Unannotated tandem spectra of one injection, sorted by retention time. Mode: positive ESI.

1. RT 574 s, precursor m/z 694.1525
99.077 = 17
108.088 = 29
117.090 = 31
159.119 = 18
175.136 = 60
186.122 = 30
215.155 = 19
219.159 = 21
244.165 = 17
248.165 = 20
273.187 = 16
295.199 = 16
302.204 = 18
325.221 = 18
372.227 = 18
379.234 = 22
389.251 = 30
408.259 = 20
438.293 = 31
438.783 = 19
447.293 = 32
460.313 = 17
489.313 = 17
496.322 = 21
505.333 = 31
525.333 = 16
547.362 = 26
576.389 = 17
667.457 = 17
679.461 = 23
690.999 = 17
691.458 = 55
691.794 = 100
691.992 = 18
692.130 = 52
692.466 = 48

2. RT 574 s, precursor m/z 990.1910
81.071 = 1
117.088 = 2
175.130 = 1
233.174 = 1
271.194 = 1
284.206 = 2
349.255 = 1
448.301 = 1
505.344 = 1
517.882 = 1
563.381 = 1
569.340 = 1
621.431 = 2
679.455 = 1
716.482 = 1
719.509 = 1
737.494 = 1
795.555 = 2
809.540 = 1
823.545 = 1
838.896 = 1
853.574 = 1
854.604 = 1
906.834 = 1
910.622 = 1
911.641 = 1
912.634 = 1
914.155 = 1
944.026 = 1
987.203 = 2
987.705 = 7
987.804 = 1
988.120 = 1
988.207 = 1
988.686 = 11
990.187 = 100

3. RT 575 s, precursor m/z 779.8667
87.046 = 6
99.081 = 9
108.082 = 6
166.131 = 9
175.132 = 8
181.140 = 5
195.110 = 5
195.138 = 4
201.134 = 4
205.143 = 4
206.134 = 4
223.092 = 5
235.155 = 4
351.230 = 6
492.654 = 4
505.333 = 4
510.847 = 4
613.901 = 4
718.987 = 4
725.811 = 7
731.506 = 5
755.840 = 4
775.517 = 4
775.856 = 7
776.190 = 8
776.538 = 6
776.845 = 4
777.041 = 8
777.183 = 4
777.546 = 9
777.869 = 6
778.051 = 6
778.203 = 14
779.860 = 100

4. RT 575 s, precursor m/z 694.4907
87.041 = 16
99.080 = 32
101.096 = 13
108.085 = 25
115.074 = 29
117.090 = 100
137.105 = 17
157.124 = 26
166.127 = 23
175.131 = 68
186.122 = 14
190.900 = 15
227.807 = 17
233.176 = 24
247.834 = 18
273.189 = 14
285.854 = 11
291.216 = 15
301.199 = 17
302.203 = 12
305.874 = 16
339.894 = 15
359.237 = 11
402.265 = 14
408.262 = 20
409.268 = 12
431.283 = 12
438.290 = 30
466.303 = 16
488.321 = 13
489.308 = 12
690.990 = 22
691.462 = 61
691.795 = 41
692.129 = 57
692.464 = 34

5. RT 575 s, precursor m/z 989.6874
108.090 = 1
213.108 = 1
233.177 = 1
255.183 = 1
262.201 = 1
367.270 = 1
389.267 = 1
445.287 = 1
447.298 = 1
503.321 = 1
505.331 = 1
563.391 = 1
622.419 = 1
661.432 = 1
679.477 = 1
725.863 = 1
735.520 = 1
737.497 = 1
795.533 = 2
811.782 = 1
853.586 = 1
855.732 = 1
889.991 = 1
909.598 = 1
911.631 = 1
912.636 = 1
918.252 = 1
926.585 = 1
969.667 = 2
982.921 = 1
985.758 = 1
986.268 = 1
986.565 = 1
987.209 = 4
987.709 = 4
989.685 = 100

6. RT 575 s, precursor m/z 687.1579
81.031 = 27
87.043 = 38
99.081 = 37
108.086 = 13
117.091 = 44
131.072 = 20
137.106 = 19
143.105 = 14
157.125 = 20
159.136 = 18
175.130 = 43
188.134 = 14
195.148 = 26
199.129 = 16
215.146 = 33
233.179 = 38
241.136 = 16
244.166 = 41
302.205 = 36
438.304 = 15
445.263 = 14
467.302 = 15
505.341 = 14
525.351 = 19
563.371 = 23
621.419 = 15
667.466 = 21
667.799 = 33
668.134 = 23
668.472 = 21
668.798 = 14
679.472 = 23
683.136 = 39
683.467 = 100
683.808 = 32
685.439 = 86

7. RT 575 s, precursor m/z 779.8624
87.041 = 4
99.079 = 4
101.096 = 3
103.074 = 4
107.074 = 4
115.076 = 6
117.089 = 8
175.134 = 10
322.215 = 3
336.725 = 3
423.280 = 3
435.277 = 3
445.214 = 4
451.745 = 3
487.342 = 3
556.353 = 3
583.902 = 3
651.424 = 3
725.484 = 4
725.873 = 3
731.162 = 4
731.494 = 5
736.476 = 5
736.751 = 3
759.847 = 4
770.537 = 3
775.524 = 3
776.549 = 6
777.051 = 3
777.199 = 5
777.557 = 3
777.871 = 5
778.231 = 4
779.862 = 100

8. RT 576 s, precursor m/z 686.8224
99.079 = 14
108.087 = 9
115.074 = 8
117.089 = 46
137.106 = 21
157.121 = 13
159.118 = 13
166.126 = 8
175.132 = 21
195.147 = 8
215.146 = 15
229.824 = 13
233.174 = 12
243.156 = 6
244.166 = 11
253.849 = 9
255.154 = 8
257.165 = 7
267.175 = 8
272.175 = 7
273.187 = 9
298.878 = 7
389.258 = 7
447.296 = 15
467.310 = 7
505.341 = 7
621.424 = 7
667.451 = 26
667.784 = 30
668.463 = 7
679.461 = 7
682.466 = 9
682.797 = 34
683.133 = 100
683.470 = 39
683.799 = 11

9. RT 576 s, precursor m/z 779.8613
81.026 = 3
99.079 = 6
115.076 = 4
117.090 = 8
157.122 = 3
175.134 = 3
177.114 = 2
186.124 = 3
195.153 = 2
231.165 = 3
233.172 = 6
264.163 = 2
359.283 = 3
389.307 = 3
446.274 = 3
539.790 = 4
609.035 = 3
667.454 = 5
677.420 = 2
720.803 = 4
726.150 = 3
730.835 = 4
737.494 = 3
764.839 = 3
776.036 = 3
777.520 = 4
777.878 = 3
778.044 = 3
778.212 = 8
779.861 = 100

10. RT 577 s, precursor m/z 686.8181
81.031 = 14
87.044 = 12
99.078 = 18
108.085 = 30
115.074 = 17
117.090 = 63
137.105 = 17
157.121 = 20
166.128 = 21
175.136 = 29
186.122 = 12
188.143 = 12
191.129 = 15
195.150 = 20
229.825 = 12
233.174 = 38
243.155 = 19
244.164 = 17
267.178 = 13
273.187 = 19
295.208 = 12
298.878 = 12
331.214 = 11
389.249 = 14
445.279 = 12
447.292 = 16
505.332 = 20
563.372 = 14
667.456 = 28
667.789 = 46
668.120 = 16
682.793 = 30
683.130 = 100
683.467 = 58
683.798 = 14
684.131 = 12

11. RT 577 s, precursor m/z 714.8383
108.086 = 24
117.092 = 43
137.108 = 15
157.120 = 23
166.128 = 32
175.131 = 39
195.143 = 22
215.153 = 40
233.176 = 29
234.833 = 15
267.174 = 21
277.179 = 14
305.866 = 19
313.199 = 14
389.251 = 14
393.261 = 25
447.288 = 16
467.313 = 33
477.301 = 15
505.340 = 39
549.364 = 15
563.374 = 16
679.469 = 22
711.140 = 80
711.480 = 100
711.811 = 34
712.151 = 28
712.471 = 18
712.510 = 27
714.831 = 51

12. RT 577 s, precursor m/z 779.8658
81.029 = 3
87.043 = 2
115.075 = 6
117.089 = 2
175.130 = 3
231.156 = 2
233.179 = 3
273.186 = 3
289.157 = 2
291.208 = 3
339.896 = 2
373.737 = 2
389.250 = 3
390.253 = 2
417.770 = 2
431.272 = 3
438.279 = 3
513.213 = 3
613.406 = 2
638.430 = 2
641.712 = 2
716.503 = 2
723.484 = 3
725.819 = 4
730.842 = 3
731.163 = 7
735.490 = 2
777.066 = 3
777.877 = 10
778.217 = 7
779.862 = 100

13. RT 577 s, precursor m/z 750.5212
99.078 = 6
101.096 = 6
103.073 = 5
115.072 = 5
117.089 = 6
130.098 = 10
157.120 = 8
175.135 = 8
186.106 = 5
195.146 = 5
223.811 = 5
331.223 = 6
346.215 = 4
433.290 = 7
481.314 = 5
487.320 = 5
490.312 = 5
563.366 = 5
605.392 = 5
697.130 = 5
707.968 = 6
709.454 = 5
716.541 = 5
730.824 = 5
731.171 = 9
731.514 = 6
737.494 = 6
746.159 = 5
746.506 = 17
746.840 = 27
747.118 = 5
747.165 = 5
747.517 = 8
748.558 = 15
750.511 = 100

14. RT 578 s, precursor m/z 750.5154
99.079 = 6
100.082 = 5
101.078 = 6
101.096 = 5
117.088 = 11
159.119 = 7
167.092 = 5
175.130 = 6
183.127 = 4
188.139 = 6
215.176 = 5
233.172 = 4
367.251 = 4
437.269 = 6
503.319 = 5
602.014 = 5
621.417 = 5
702.154 = 4
716.491 = 4
731.157 = 8
746.506 = 21
746.835 = 11
747.518 = 12
748.173 = 7
748.498 = 5
750.509 = 100

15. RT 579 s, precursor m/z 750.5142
87.045 = 5
99.079 = 5
117.091 = 4
118.097 = 4
130.008 = 4
133.087 = 5
157.124 = 7
166.127 = 5
195.149 = 5
206.137 = 5
215.144 = 4
243.162 = 4
249.152 = 4
371.236 = 4
436.785 = 4
438.286 = 5
446.650 = 4
505.342 = 7
620.408 = 4
692.132 = 6
701.487 = 5
701.806 = 4
720.818 = 5
730.825 = 7
731.495 = 4
746.498 = 8
747.190 = 5
747.516 = 9
748.010 = 5
748.193 = 4
748.509 = 9
748.851 = 7
749.001 = 4
750.512 = 100

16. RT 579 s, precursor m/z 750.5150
99.079 = 4
101.094 = 4
108.085 = 3
115.075 = 7
117.090 = 3
133.084 = 3
137.106 = 6
157.119 = 7
166.128 = 7
175.135 = 6
186.128 = 3
195.146 = 4
224.167 = 3
233.173 = 3
244.169 = 3
257.831 = 4
273.191 = 4
313.204 = 3
398.258 = 3
424.269 = 3
438.788 = 3
447.292 = 3
460.299 = 3
505.335 = 4
547.362 = 3
701.481 = 8
716.148 = 3
730.826 = 3
746.506 = 8
747.161 = 4
747.512 = 5
748.011 = 3
748.036 = 4
748.523 = 8
748.862 = 11
750.509 = 100

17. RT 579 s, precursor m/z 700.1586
87.043 = 49
99.079 = 41
101.097 = 37
108.085 = 45
115.074 = 27
117.091 = 100
137.106 = 47
157.121 = 30
166.126 = 50
175.132 = 43
195.149 = 27
233.172 = 62
273.193 = 28
291.216 = 32
313.199 = 41
331.213 = 30
389.256 = 40
409.273 = 36
419.265 = 27
433.276 = 30
447.293 = 34
448.296 = 36
505.332 = 42
621.419 = 28
661.451 = 32
679.461 = 34
696.813 = 35
696.982 = 32
697.144 = 37
697.484 = 78
697.809 = 34
698.012 = 36
698.488 = 33
700.162 = 34

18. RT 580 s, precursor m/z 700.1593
99.080 = 63
101.097 = 34
108.087 = 36
115.076 = 46
117.090 = 100
137.106 = 51
166.128 = 35
175.133 = 78
186.122 = 35
215.153 = 46
224.168 = 29
233.174 = 71
253.849 = 35
286.858 = 30
305.868 = 39
320.883 = 32
389.256 = 43
409.271 = 46
438.787 = 38
447.291 = 43
467.315 = 47
503.320 = 36
505.333 = 49
563.378 = 32
621.422 = 35
621.453 = 35
665.445 = 40
696.483 = 34
696.810 = 30
697.147 = 46
697.493 = 85
698.001 = 75
698.497 = 42
700.168 = 91

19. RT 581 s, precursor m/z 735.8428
81.032 = 13
89.057 = 6
101.070 = 7
108.084 = 17
115.076 = 23
117.091 = 11
119.091 = 7
157.103 = 9
157.114 = 9
175.135 = 12
233.175 = 12
244.169 = 10
387.231 = 8
409.265 = 7
433.283 = 7
445.287 = 7
563.355 = 7
565.354 = 7
619.408 = 7
676.797 = 8
701.485 = 7
716.162 = 16
716.453 = 7
716.493 = 7
716.811 = 9
731.834 = 21
731.989 = 10
732.030 = 10
732.173 = 19
732.498 = 14
733.022 = 10
733.165 = 10
733.503 = 14
734.174 = 16
735.833 = 100

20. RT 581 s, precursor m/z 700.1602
99.079 = 59
108.085 = 77
115.074 = 64
117.090 = 88
137.109 = 35
157.123 = 52
175.131 = 90
186.122 = 37
215.143 = 35
233.175 = 90
286.856 = 40
371.240 = 35
389.268 = 34
433.278 = 38
447.293 = 50
506.344 = 45
563.372 = 50
621.421 = 63
679.457 = 54
696.483 = 44
696.811 = 37
696.964 = 55
697.491 = 85
697.998 = 100
700.163 = 90

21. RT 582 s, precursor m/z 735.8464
108.083 = 54
115.074 = 55
117.093 = 69
137.111 = 45
157.108 = 39
157.125 = 43
175.132 = 77
233.180 = 57
244.163 = 48
260.182 = 34
269.851 = 34
372.252 = 39
393.244 = 36
402.762 = 33
447.296 = 40
495.335 = 39
505.340 = 58
535.051 = 34
677.117 = 36
690.834 = 40
699.436 = 37
701.494 = 37
716.151 = 94
716.483 = 80
719.508 = 47
731.840 = 42
732.161 = 100
732.526 = 63
732.800 = 47

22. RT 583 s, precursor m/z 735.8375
81.029 = 3
81.066 = 4
89.060 = 3
99.079 = 9
101.094 = 3
103.075 = 5
108.084 = 5
115.077 = 8
117.089 = 14
137.106 = 5
157.120 = 3
159.141 = 4
166.130 = 8
175.130 = 7
206.140 = 5
215.145 = 4
233.174 = 8
239.170 = 3
243.160 = 4
255.151 = 3
273.183 = 5
301.201 = 3
350.264 = 3
393.270 = 3
447.306 = 3
505.335 = 6
677.124 = 4
679.463 = 3
717.166 = 4
732.520 = 4
732.615 = 3
733.165 = 3
733.513 = 5
733.841 = 6
734.175 = 6
735.833 = 100

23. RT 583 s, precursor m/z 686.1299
81.032 = 8
99.080 = 5
108.086 = 8
115.075 = 10
117.090 = 21
137.105 = 12
157.123 = 8
175.135 = 11
195.150 = 7
195.801 = 12
215.150 = 19
244.167 = 6
253.192 = 5
273.193 = 5
291.217 = 9
331.225 = 8
387.237 = 6
389.249 = 7
409.264 = 6
447.297 = 11
491.316 = 6
496.826 = 7
505.338 = 6
563.383 = 8
621.412 = 10
679.469 = 15
679.814 = 7
682.462 = 12
686.128 = 100

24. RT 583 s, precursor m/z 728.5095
117.090 = 69
118.092 = 25
175.133 = 37
179.118 = 20
192.126 = 25
243.154 = 22
244.165 = 22
255.160 = 19
273.188 = 19
286.861 = 21
380.243 = 20
424.290 = 21
433.281 = 18
438.290 = 21
447.291 = 30
453.294 = 28
489.326 = 22
505.328 = 35
554.876 = 21
560.872 = 19
576.371 = 26
577.888 = 18
621.414 = 19
657.434 = 22
677.466 = 19
679.459 = 32
685.430 = 21
685.458 = 21
686.461 = 27
702.140 = 22
725.180 = 17
725.487 = 100
725.821 = 84
726.021 = 36
726.158 = 92
726.481 = 40

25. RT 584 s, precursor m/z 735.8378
87.043 = 3
108.085 = 4
115.075 = 5
117.090 = 12
137.105 = 2
157.128 = 3
166.127 = 5
175.130 = 3
186.126 = 4
215.146 = 2
216.143 = 2
233.165 = 4
244.165 = 2
273.190 = 4
447.298 = 3
467.308 = 2
563.379 = 2
621.417 = 2
686.135 = 2
686.792 = 2
687.142 = 3
688.129 = 2
716.149 = 3
728.518 = 3
732.159 = 2
732.519 = 3
733.019 = 4
733.170 = 3
733.487 = 3
733.527 = 3
733.851 = 4
734.031 = 2
734.162 = 4
735.834 = 100

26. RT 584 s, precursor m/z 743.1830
81.032 = 10
99.079 = 18
99.115 = 10
117.092 = 27
157.120 = 10
175.131 = 12
185.118 = 15
233.172 = 18
267.177 = 12
273.183 = 17
380.758 = 21
383.268 = 10
389.254 = 15
417.258 = 10
431.289 = 12
438.287 = 10
446.284 = 10
475.814 = 12
489.320 = 14
495.320 = 13
504.321 = 13
518.347 = 12
686.125 = 20
686.798 = 68
687.140 = 100
687.470 = 100
687.801 = 22
688.479 = 14
740.155 = 27
740.487 = 41
740.733 = 10
740.828 = 27
741.040 = 12
741.156 = 15
741.483 = 13
741.528 = 18

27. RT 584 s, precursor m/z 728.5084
99.081 = 27
117.087 = 52
157.121 = 25
175.133 = 35
177.121 = 20
186.124 = 45
233.178 = 37
247.158 = 22
247.837 = 21
258.165 = 15
302.197 = 19
325.221 = 28
354.899 = 21
380.256 = 29
389.257 = 23
395.275 = 16
431.275 = 32
433.277 = 21
447.288 = 20
453.285 = 20
466.309 = 16
489.838 = 20
503.319 = 17
518.837 = 20
541.364 = 17
547.359 = 17
569.377 = 29
701.475 = 23
702.137 = 19
702.481 = 21
725.512 = 60
725.818 = 100
726.034 = 34
726.155 = 50
726.513 = 17
726.828 = 15

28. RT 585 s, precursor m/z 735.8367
87.044 = 2
99.081 = 4
108.085 = 3
115.074 = 2
117.089 = 6
137.111 = 2
157.126 = 3
166.127 = 4
173.114 = 2
175.134 = 4
176.138 = 2
186.125 = 3
215.149 = 3
233.171 = 2
244.167 = 2
267.177 = 2
273.180 = 2
291.215 = 2
305.872 = 2
389.250 = 2
447.297 = 2
563.370 = 2
621.419 = 3
686.795 = 2
687.151 = 2
696.728 = 2
701.482 = 2
711.126 = 2
716.155 = 2
732.031 = 4
732.535 = 3
732.985 = 2
733.519 = 3
733.848 = 4
734.178 = 4
735.836 = 100

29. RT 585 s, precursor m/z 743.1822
87.045 = 16
99.079 = 33
117.091 = 34
157.120 = 15
175.129 = 21
206.141 = 17
207.145 = 14
215.144 = 16
247.152 = 20
247.826 = 26
291.219 = 26
335.234 = 18
350.231 = 17
409.264 = 20
437.281 = 22
446.291 = 14
447.297 = 33
503.319 = 17
505.340 = 22
533.851 = 17
561.363 = 14
563.369 = 19
569.382 = 16
679.451 = 30
686.124 = 45
686.801 = 100
687.133 = 59
687.471 = 59
702.143 = 15
709.472 = 16
739.824 = 15
740.036 = 27
740.162 = 48
740.506 = 25
740.835 = 38
741.524 = 18

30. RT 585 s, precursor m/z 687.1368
81.032 = 1
87.044 = 1
99.080 = 2
101.096 = 1
108.085 = 2
115.074 = 1
117.092 = 3
137.105 = 2
157.120 = 1
166.128 = 2
175.132 = 2
186.122 = 2
195.149 = 1
215.146 = 2
233.176 = 2
244.165 = 2
247.827 = 1
267.177 = 2
273.188 = 1
305.871 = 1
325.218 = 1
389.251 = 2
409.268 = 1
438.287 = 1
447.289 = 1
496.330 = 1
505.337 = 1
563.378 = 2
621.422 = 1
679.466 = 2
685.149 = 3
685.461 = 2
687.135 = 100

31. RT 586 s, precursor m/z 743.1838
87.043 = 7
117.090 = 20
175.131 = 16
215.169 = 8
233.175 = 12
244.170 = 9
245.176 = 8
253.160 = 7
267.177 = 10
291.855 = 7
313.194 = 7
347.206 = 8
409.270 = 14
409.770 = 8
438.284 = 11
445.279 = 8
447.292 = 10
448.295 = 8
460.298 = 11
467.309 = 9
475.306 = 9
504.328 = 12
540.356 = 9
679.455 = 13
686.125 = 13
686.459 = 11
686.799 = 59
687.139 = 100
687.470 = 35
687.801 = 30
737.511 = 8
740.154 = 24
740.495 = 25
740.824 = 8
741.160 = 15
741.500 = 11

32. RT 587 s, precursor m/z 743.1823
99.080 = 17
101.093 = 10
108.087 = 12
115.076 = 11
117.091 = 24
157.105 = 10
157.120 = 19
175.133 = 24
244.162 = 14
253.159 = 12
301.193 = 12
389.250 = 10
405.244 = 11
429.288 = 10
438.279 = 10
446.289 = 23
475.303 = 20
475.805 = 13
504.319 = 13
533.851 = 13
547.357 = 10
649.431 = 12
665.441 = 14
686.803 = 88
687.135 = 93
687.471 = 100
687.806 = 25
688.141 = 10
737.496 = 10
739.492 = 10
740.165 = 32
740.501 = 17
740.640 = 11
740.820 = 21
741.155 = 12
741.498 = 23

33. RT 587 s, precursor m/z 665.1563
87.042 = 44
97.069 = 31
99.079 = 55
101.095 = 29
108.085 = 90
115.075 = 50
117.090 = 100
137.108 = 44
171.785 = 17
175.131 = 51
195.173 = 17
233.173 = 73
236.181 = 15
291.220 = 30
291.725 = 15
316.198 = 20
363.922 = 16
386.327 = 19
389.256 = 15
416.317 = 15
425.332 = 30
438.283 = 17
467.318 = 22
474.979 = 17
483.363 = 15
496.355 = 19
505.334 = 29
541.392 = 16
613.748 = 15
661.968 = 15
662.109 = 78
662.441 = 30
662.781 = 46
663.117 = 17
663.377 = 23
663.450 = 63

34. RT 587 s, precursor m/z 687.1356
81.030 = 1
99.079 = 1
101.097 = 1
117.090 = 2
137.105 = 1
157.122 = 1
175.132 = 2
186.124 = 2
215.146 = 1
244.166 = 1
247.828 = 1
267.177 = 2
305.876 = 1
306.206 = 1
325.217 = 1
380.247 = 1
409.264 = 1
438.286 = 1
447.293 = 1
467.310 = 1
505.339 = 1
563.376 = 1
621.422 = 1
679.459 = 2
682.251 = 1
685.147 = 2
685.479 = 2
687.136 = 100

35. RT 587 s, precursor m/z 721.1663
81.031 = 4
99.079 = 7
115.074 = 5
117.091 = 6
137.106 = 3
157.122 = 6
161.121 = 3
175.133 = 8
186.126 = 4
215.141 = 3
233.184 = 5
260.188 = 3
307.700 = 3
320.878 = 4
353.227 = 3
389.254 = 3
447.284 = 4
505.339 = 4
563.374 = 4
621.414 = 4
680.470 = 3
687.133 = 6
701.813 = 5
717.169 = 3
717.514 = 4
718.019 = 4
718.510 = 4
718.721 = 4
719.023 = 3
719.083 = 3
719.232 = 3
719.501 = 5
721.159 = 100

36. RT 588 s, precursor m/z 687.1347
99.079 = 2
108.086 = 1
115.074 = 1
117.090 = 2
137.106 = 1
157.122 = 1
166.127 = 1
175.134 = 2
186.123 = 1
206.139 = 1
215.147 = 1
233.175 = 1
244.164 = 1
247.828 = 2
267.177 = 1
273.183 = 1
286.859 = 1
305.873 = 1
325.219 = 1
438.289 = 1
447.291 = 1
467.312 = 1
505.332 = 1
525.356 = 1
563.374 = 1
621.417 = 1
679.472 = 2
680.478 = 1
685.147 = 2
685.442 = 1
685.482 = 3
687.137 = 100

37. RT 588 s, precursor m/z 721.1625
87.044 = 5
99.080 = 6
101.093 = 5
108.085 = 3
115.074 = 5
117.089 = 3
157.124 = 6
175.135 = 4
267.184 = 5
273.184 = 5
302.707 = 3
322.217 = 3
389.256 = 5
409.261 = 3
487.329 = 3
505.345 = 4
547.357 = 4
563.371 = 5
621.419 = 3
679.452 = 5
703.136 = 3
717.509 = 6
718.975 = 5
719.171 = 5
719.510 = 4
721.157 = 100

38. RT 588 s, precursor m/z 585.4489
95.047 = 2
127.985 = 2
131.087 = 2
139.075 = 2
156.099 = 2
213.131 = 2
247.008 = 2
250.852 = 3
275.175 = 2
281.183 = 2
294.215 = 2
296.193 = 3
310.947 = 2
351.182 = 3
371.149 = 2
393.964 = 2
409.765 = 3
415.188 = 2
436.971 = 2
453.805 = 2
465.190 = 2
525.851 = 2
529.381 = 3
531.350 = 2
533.336 = 3
549.285 = 2
552.325 = 2
558.024 = 9
564.554 = 2
578.208 = 2
580.387 = 2
582.891 = 2
583.148 = 3
583.377 = 2
583.646 = 2
585.452 = 100

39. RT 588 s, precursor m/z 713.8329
99.081 = 19
115.077 = 32
117.091 = 33
157.122 = 31
175.135 = 24
227.808 = 20
228.819 = 19
233.174 = 18
248.165 = 21
281.851 = 19
305.878 = 21
408.257 = 18
437.283 = 20
437.787 = 23
438.288 = 24
438.782 = 17
447.297 = 36
459.291 = 18
466.297 = 18
467.304 = 31
505.357 = 18
547.372 = 29
554.372 = 18
576.386 = 39
577.404 = 20
583.403 = 37
621.432 = 37
648.342 = 18
687.477 = 29
709.976 = 19
710.534 = 18
710.819 = 73
711.141 = 100
711.473 = 99
711.805 = 53
712.206 = 23

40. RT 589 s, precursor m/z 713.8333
81.032 = 20
99.079 = 46
115.074 = 21
117.090 = 67
157.121 = 24
175.134 = 24
176.127 = 22
233.175 = 45
244.167 = 30
247.828 = 54
248.164 = 21
263.175 = 19
267.179 = 33
291.218 = 31
306.205 = 23
380.245 = 29
400.262 = 19
402.261 = 19
410.261 = 19
447.293 = 39
460.300 = 24
496.832 = 31
505.339 = 54
518.339 = 19
518.837 = 21
525.852 = 25
687.142 = 27
687.471 = 20
709.988 = 20
710.489 = 27
710.815 = 68
711.006 = 24
711.143 = 100
711.475 = 78
711.812 = 56
712.151 = 31
